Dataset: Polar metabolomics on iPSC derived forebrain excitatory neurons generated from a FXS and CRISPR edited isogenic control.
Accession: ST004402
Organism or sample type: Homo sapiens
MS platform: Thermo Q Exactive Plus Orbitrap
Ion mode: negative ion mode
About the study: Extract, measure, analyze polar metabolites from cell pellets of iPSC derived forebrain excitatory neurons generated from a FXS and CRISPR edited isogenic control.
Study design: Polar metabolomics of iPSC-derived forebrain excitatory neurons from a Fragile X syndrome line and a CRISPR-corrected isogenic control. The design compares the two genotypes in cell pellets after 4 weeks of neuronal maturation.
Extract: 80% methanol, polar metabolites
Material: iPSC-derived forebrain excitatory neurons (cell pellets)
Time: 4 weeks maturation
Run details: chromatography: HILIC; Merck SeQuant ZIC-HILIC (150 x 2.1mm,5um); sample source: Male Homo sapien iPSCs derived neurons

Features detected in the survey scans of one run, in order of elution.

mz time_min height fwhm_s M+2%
95.979 0.47 5.3e4 32 -
173.065 0.47 4.5e4 9 -
125.054 0.47 4.0e4 16 -
148.014 0.47 4.0e4 15 -
143.070 0.50 4.3e4 25 -
93.019 0.50 4.2e4 7 -
182.056 0.50 3.9e4 6 -
166.017 0.52 5.8e4 31 -
201.041 0.52 4.6e4 16 -
211.062 0.52 3.6e4 6 -
140.071 0.52 3.2e4 6 -
121.028 0.59 2.0e5 32 -
221.104 0.59 4.6e4 12 -
137.939 0.59 3.5e4 7 -
133.991 0.59 3.5e4 9 -
192.077 0.64 5.7e4 26 -
182.056 0.64 4.8e4 9 -
112.984 0.64 4.1e4 15 -
117.020 0.67 2.3e5 13 -
175.098 0.67 6.5e4 36 -
141.020 0.67 6.3e4 7 -
215.068 0.67 6.1e4 7 -
123.038 0.67 6.1e4 29 -
186.067 0.67 5.7e4 10 -
208.062 0.67 5.3e4 17 -
204.052 0.67 4.7e4 15 -
188.046 0.67 4.5e4 10 -
151.014 0.67 4.4e4 7 -
163.050 0.67 4.3e4 12 -
217.109 0.67 3.6e4 7 -
160.014 0.67 3.3e4 10 -
197.057 0.69 6.6e4 35 -
192.088 0.69 5.7e4 10 -
120.032 0.69 5.7e4 76 -
84.044 0.69 5.6e4 54 -
110.071 0.69 5.0e4 6 -
179.093 0.69 4.8e4 7 -
214.092 0.69 4.3e4 19 -
198.041 0.69 4.3e4 7 -
111.008 0.69 3.6e4 10 -
139.014 0.71 6.1e4 32 -
171.030 0.71 6.1e4 26 -
72.008 0.71 5.4e4 28 -
168.077 0.71 4.8e4 6 -
96.019 0.71 4.5e4 6 -
143.070 0.71 3.8e4 12 -
85.039 0.74 5.1e4 10 -
126.055 0.74 4.7e4 22 -
171.102 0.76 6.8e4 29 -
122.966 0.76 5.5e4 17 -
130.929 0.76 5.1e4 17 -
248.973 0.76 3.9e4 7 -
88.039 0.79 5.8e4 45 -
157.086 0.79 3.2e4 9 -
174.049 0.81 4.1e4 12 -
243.063 0.81 3.2e4 7 -
187.098 0.84 7.0e4 13 -
163.025 0.84 4.6e4 15 -
152.038 0.86 3.9e4 10 -
192.041 0.88 5.8e4 20 -
160.087 0.88 5.5e4 12 -
258.111 0.88 3.5e4 4 -
109.003 0.91 1.3e5 39 -
93.027 0.91 7.6e4 20 -
216.052 0.91 6.8e4 50 -
112.003 0.91 5.0e4 9 -
215.068 0.93 8.6e4 12 -
176.065 0.93 8.5e4 50 -
201.041 0.93 7.4e4 74 -
174.086 0.93 7.4e4 41 -
139.014 0.93 7.3e4 19 -
180.041 0.93 7.1e4 31 -
99.055 0.93 6.8e4 28 -
186.067 0.93 6.8e4 9 -
206.068 0.93 6.7e4 82 -
174.030 0.93 6.6e4 52 -
127.014 0.93 6.6e4 36 -
168.077 0.93 6.6e4 9 -
173.065 0.93 6.2e4 36 -
234.099 0.93 6.2e4 6 -
126.066 0.93 5.8e4 6 -
175.025 0.93 5.8e4 47 -
190.081 0.93 5.6e4 31 -
221.068 0.93 5.6e4 3 -
179.093 0.93 5.5e4 12 -
217.109 0.93 5.5e4 9 -
112.998 0.93 5.3e4 6 -
93.019 0.93 5.3e4 23 -
198.041 0.93 4.6e4 12 -
181.072 0.93 4.6e4 9 -
211.062 0.93 4.6e4 13 -
207.052 0.93 4.2e4 7 -
160.014 0.93 4.0e4 6 -
153.041 0.93 3.9e4 7 -
232.120 0.93 3.3e4 4 -
165.018 0.98 4.8e4 19 -
204.052 1.01 5.7e4 7 -
71.012 1.01 3.9e4 6 -
132.030 1.05 5.7e4 7 -
110.071 1.05 4.9e4 45 -
106.044 1.08 1.0e5 16 -
164.057 1.08 6.5e4 41 -
190.081 1.08 5.9e4 26 -
106.075 1.08 4.4e4 9 -
162.041 1.08 3.9e4 7 -
151.014 1.08 3.9e4 15 -
270.100 1.08 3.7e4 4 -
228.100 1.08 3.5e4 10 -
185.057 1.08 3.3e4 6 -
117.020 1.10 2.5e5 13 -
106.036 1.10 1.2e5 6 -
119.048 1.10 8.5e4 28 -
151.070 1.10 8.1e4 93 -
197.057 1.10 7.9e4 29 -
215.105 1.10 7.7e4 25 -
137.054 1.10 7.6e4 87 -
121.003 1.10 6.5e4 32 -
192.088 1.10 6.4e4 39 -
163.050 1.10 5.6e4 22 -
245.079 1.10 5.6e4 4 -
145.059 1.10 5.6e4 42 -
214.092 1.10 5.5e4 13 -
171.030 1.10 5.1e4 16 -
167.045 1.10 5.1e4 10 -
103.029 1.10 5.0e4 16 -
85.003 1.10 4.7e4 23 -
144.043 1.10 4.2e4 7 -
175.025 1.13 6.0e4 26 -
129.045 1.13 5.6e4 23 -
182.056 1.13 4.7e4 7 -
203.076 1.13 4.6e4 10 -
174.049 1.13 4.4e4 12 -
85.039 1.13 4.4e4 13 -
80.010 1.13 3.5e4 12 -
162.049 1.13 3.4e4 6 -
141.020 1.15 7.0e4 29 -
166.017 1.15 6.3e4 23 -
136.998 1.15 5.3e4 48 -
130.929 1.15 5.1e4 15 -
207.052 1.15 4.9e4 22 -
178.025 1.15 4.5e4 12 -
211.062 1.15 4.3e4 6 -
188.065 1.15 4.2e4 6 -
126.055 1.15 3.4e4 6 -
220.101 1.18 5.0e4 6 -
204.052 1.20 5.5e4 9 -
108.027 1.20 3.8e4 20 -
187.025 1.20 3.3e4 6 -
117.020 1.22 2.1e5 6 -
162.041 1.22 4.7e4 6 -
135.044 1.25 6.1e4 12 -
88.039 1.25 5.6e4 19 -
215.068 1.30 8.7e4 49 -
187.098 1.30 8.1e4 41 -
134.059 1.30 8.1e4 33 -
109.051 1.30 8.0e4 22 -
186.067 1.30 7.4e4 17 -
199.098 1.30 6.6e4 63 -
235.074 1.30 6.2e4 23 -
179.093 1.30 6.2e4 12 -
174.086 1.30 6.2e4 34 -
194.056 1.30 6.1e4 47 -
215.105 1.30 5.8e4 31 -
152.082 1.30 5.7e4 23 -
153.066 1.30 5.3e4 29 -
144.043 1.30 4.8e4 6 -
71.012 1.30 4.7e4 12 -
124.039 1.30 4.5e4 25 -
122.043 1.30 4.3e4 6 -
165.030 1.30 3.9e4 7 -
291.111 1.30 3.9e4 16 -
229.092 1.30 3.8e4 4 -
103.998 1.30 3.8e4 19 -
151.014 1.30 3.6e4 9 -
267.112 1.30 3.6e4 4 -
247.095 1.30 3.5e4 4 -
232.120 1.30 3.1e4 10 -
117.020 1.32 2.7e5 15 -
76.987 1.32 8.3e4 17 -
92.013 1.32 7.2e4 28 -
180.041 1.32 5.8e4 39 -
93.019 1.32 5.7e4 28 -
168.077 1.32 5.2e4 32 -
123.038 1.32 5.0e4 22 -
148.014 1.32 4.7e4 12 -
208.062 1.32 4.5e4 9 -
112.984 1.32 4.0e4 20 -
137.939 1.35 5.0e4 47 -
168.049 1.37 7.6e4 103 -
96.968 1.37 4.8e4 86 -
139.006 1.37 4.5e4 16 -
157.086 1.37 3.8e4 12 -
168.041 1.39 7.1e4 41 -
163.069 1.39 5.9e4 29 -
99.055 1.39 5.4e4 39 -
126.055 1.39 4.8e4 12 -
85.998 1.39 4.0e4 6 -
147.019 1.39 3.9e4 9 -
188.065 1.39 3.7e4 6 -
146.046 1.42 1.0e5 76 -
106.044 1.42 9.0e4 12 -
155.045 1.42 6.1e4 33 -
160.087 1.42 5.3e4 13 -
95.979 1.42 5.1e4 15 -
117.927 1.42 5.0e4 29 -
85.039 1.42 5.0e4 25 -
171.030 1.42 4.8e4 32 -
186.067 1.42 4.3e4 9 -
204.052 1.42 4.1e4 7 -
151.039 1.42 3.7e4 9 -
156.041 1.42 3.5e4 6 -
112.998 1.42 3.5e4 7 -
99.925 1.44 4.7e4 13 -
143.070 1.44 4.7e4 41 -
115.002 1.47 8.6e4 103 -
165.018 1.47 5.7e4 25 -
80.010 1.49 4.8e4 13 -
211.097 1.52 6.2e4 77 -
214.092 1.52 4.4e4 28 -
199.081 1.54 5.6e4 20 -
90.970 1.54 4.8e4 15 -
112.014 1.54 4.4e4 13 -
148.087 1.54 3.5e4 6 -
172.957 1.56 6.6e4 98 -
122.966 1.56 6.2e4 48 -
261.111 1.59 3.3e4 4 -
117.020 1.61 2.5e5 7 -
192.077 1.61 6.7e4 57 -
171.102 1.61 6.3e4 55 -
145.059 1.61 5.6e4 7 -
71.012 1.61 4.9e4 19 -
95.979 1.61 4.9e4 7 -
188.046 1.61 4.7e4 15 -
188.939 1.61 4.5e4 10 -
85.998 1.61 4.3e4 13 -
147.075 1.61 4.1e4 16 -
219.052 1.61 3.9e4 9 -
229.092 1.61 3.8e4 4 -
139.014 1.64 7.0e4 35 -
199.098 1.64 5.9e4 19 -
179.093 1.64 5.2e4 13 -
192.041 1.64 5.1e4 23 -
109.051 1.64 5.0e4 15 -
148.014 1.64 5.0e4 19 -
163.025 1.64 4.4e4 6 -
176.093 1.69 6.5e4 31 -
182.056 1.69 4.1e4 6 -
110.071 1.69 3.9e4 9 -
117.020 1.71 2.5e5 10 -
163.050 1.71 4.7e4 7 -
135.044 1.71 4.7e4 22 -
106.004 1.71 3.3e4 7 -
164.890 1.71 3.1e4 7 -
99.925 1.73 4.9e4 12 -
124.039 1.73 4.4e4 15 -
173.065 1.73 4.4e4 9 -
136.998 1.78 6.3e4 13 -
139.006 1.78 4.9e4 6 -
190.081 1.78 4.0e4 10 -
90.970 1.78 3.6e4 6 -
747.519 1.81 1.3e5 9 -
216.052 1.81 5.2e4 23 -
88.039 1.81 4.0e4 10 -
295.119 1.83 3.1e4 9 -
786.531 1.86 2.3e5 9 -
808.515 1.86 8.4e4 6 -
860.544 1.86 7.9e4 6 -
244.120 1.86 7.4e4 4 -
862.560 1.86 7.4e4 6 -
192.077 1.86 6.2e4 7 -
310.106 1.86 4.0e4 4 -
332.174 1.86 3.9e4 9 -
243.088 1.86 3.8e4 44 -
393.769 1.86 9.5e4 9 -
417.769 1.86 8.3e4 7 -
451.453 1.86 5.1e4 9 -
493.500 1.86 4.3e4 10 -
760.515 1.88 2.4e5 9 -
748.530 1.88 2.4e5 14 -
418.777 1.88 2.3e5 6 -
404.761 1.88 1.9e5 7 -
317.139 1.88 1.6e5 7 -
857.520 1.88 1.2e5 9 -
776.562 1.88 1.2e5 9 -
405.769 1.88 9.6e4 7 -
859.534 1.88 7.4e4 6 -
409.405 1.88 6.3e4 9 -
337.204 1.88 4.2e4 17 -
367.358 1.88 4.1e4 11 -
319.228 1.88 3.8e4 9 -
481.281 1.88 3.4e4 9 -
279.161 1.88 2.3e5 9 -
333.171 1.88 2.3e5 9 -
369.301 1.88 8.2e4 11 -
489.278 1.88 6.3e4 10 -
379.753 1.88 5.0e4 7 -
547.284 1.88 4.7e4 6 -
561.453 1.88 4.1e4 7 -
321.211 1.88 3.3e4 10 -
764.524 1.90 2.5e5 11 -
722.514 1.90 1.8e5 13 -
716.525 1.90 1.5e5 11 -
239.060 1.90 1.4e5 13 -
314.247 1.90 8.4e4 7 -
740.524 1.90 8.2e4 6 -
313.079 1.90 7.5e4 12 -
392.761 1.90 6.0e4 7 -
285.223 1.90 4.5e4 9 -
323.169 1.90 3.6e4 10 -
474.286 1.91 1.3e5 16 -
524.277 1.91 6.4e4 13 -
429.374 1.91 5.2e4 10 -
341.143 1.91 4.9e4 9 -
305.216 1.91 4.2e4 10 -
381.374 1.91 3.2e4 7 -
227.105 1.93 1.4e5 4 -
742.540 1.93 1.4e5 11 -
257.116 1.93 1.3e5 3 -
564.345 1.93 1.2e5 11 -
291.200 1.93 1.2e5 7 -
738.510 1.93 1.2e5 10 -
149.054 1.93 1.1e5 11 -
217.072 1.93 1.0e5 13 -
222.078 1.93 1.0e5 7 -
93.044 1.93 1.0e5 84 -
199.098 1.93 9.8e4 11 -
778.576 1.93 9.7e4 11 -
749.534 1.93 9.6e4 10 -
543.442 1.93 9.0e4 11 -
534.490 1.93 8.5e4 7 -
268.095 1.93 8.4e4 4 -
279.127 1.93 8.1e4 7 -
353.199 1.93 7.9e4 17 -
309.153 1.93 7.6e4 9 -
286.215 1.93 7.6e4 9 -
339.290 1.93 5.9e4 6 -
508.473 1.93 5.8e4 9 -
220.084 1.93 5.7e4 8 -
411.276 1.93 5.5e4 9 -
234.099 1.93 5.4e4 13 -
580.340 1.93 1.3e5 10 -
599.501 1.93 8.2e4 9 -
596.335 1.93 7.7e4 11 -
562.521 1.93 7.6e4 10 -
535.521 1.93 6.8e4 10 -
388.156 1.93 6.8e4 12 -
522.489 1.93 5.5e4 9 -
572.482 1.93 5.1e4 10 -
312.299 1.93 4.9e4 7 -
341.270 1.93 4.5e4 13 -
325.311 1.93 4.2e4 13 -
507.370 1.93 4.2e4 11 -
367.286 1.93 4.0e4 11 -
439.307 1.93 3.6e4 7 -
314.168 1.93 3.6e4 9 -
365.197 1.93 3.4e4 16 -
411.312 1.93 3.3e4 9 -
165.040 1.95 2.2e5 14 -
269.249 1.95 1.6e5 13 -
277.185 1.95 1.4e5 10 -
303.233 1.95 1.4e5 19 -
752.559 1.95 1.0e5 10 -
223.028 1.95 9.7e4 12 -
409.296 1.95 5.9e4 7 -
473.400 1.95 5.8e4 10 -
479.375 1.95 5.6e4 9 -
379.249 1.95 5.5e4 7 -
393.265 1.95 4.4e4 11 -
339.254 1.95 4.4e4 10 -
295.137 1.95 4.3e4 7 -
315.137 1.95 4.3e4 7 -
297.280 1.95 4.2e4 4 -
271.119 1.95 3.9e4 9 -
279.233 1.96 1.1e5 14 -
321.220 1.96 1.1e5 10 -
399.158 1.96 5.3e4 7 -
688.493 1.96 4.9e4 11 -
550.521 1.96 4.8e4 9 -
563.552 1.96 4.3e4 11 -
439.270 1.96 3.4e4 11 -
451.307 1.96 3.3e4 7 -
423.312 1.96 3.3e4 11 -
423.276 1.96 3.3e4 7 -
425.328 1.96 3.2e4 9 -
413.291 1.96 3.2e4 10 -
299.259 1.97 2.6e5 12 -
870.588 1.97 1.8e5 14 -
868.572 1.97 1.7e5 13 -
844.572 1.97 1.7e5 14 -
134.894 1.97 1.2e5 19 -
282.252 1.97 1.1e5 19 -
252.074 1.97 1.0e5 11 -
165.091 1.97 8.8e4 42 -
268.069 1.97 8.7e4 9 -
872.601 1.97 8.0e4 7 -
155.107 1.97 6.8e4 6 -
231.088 1.97 5.9e4 10 -
425.255 1.97 5.2e4 7 -
413.255 1.97 5.0e4 6 -
235.134 1.97 4.7e4 9 -
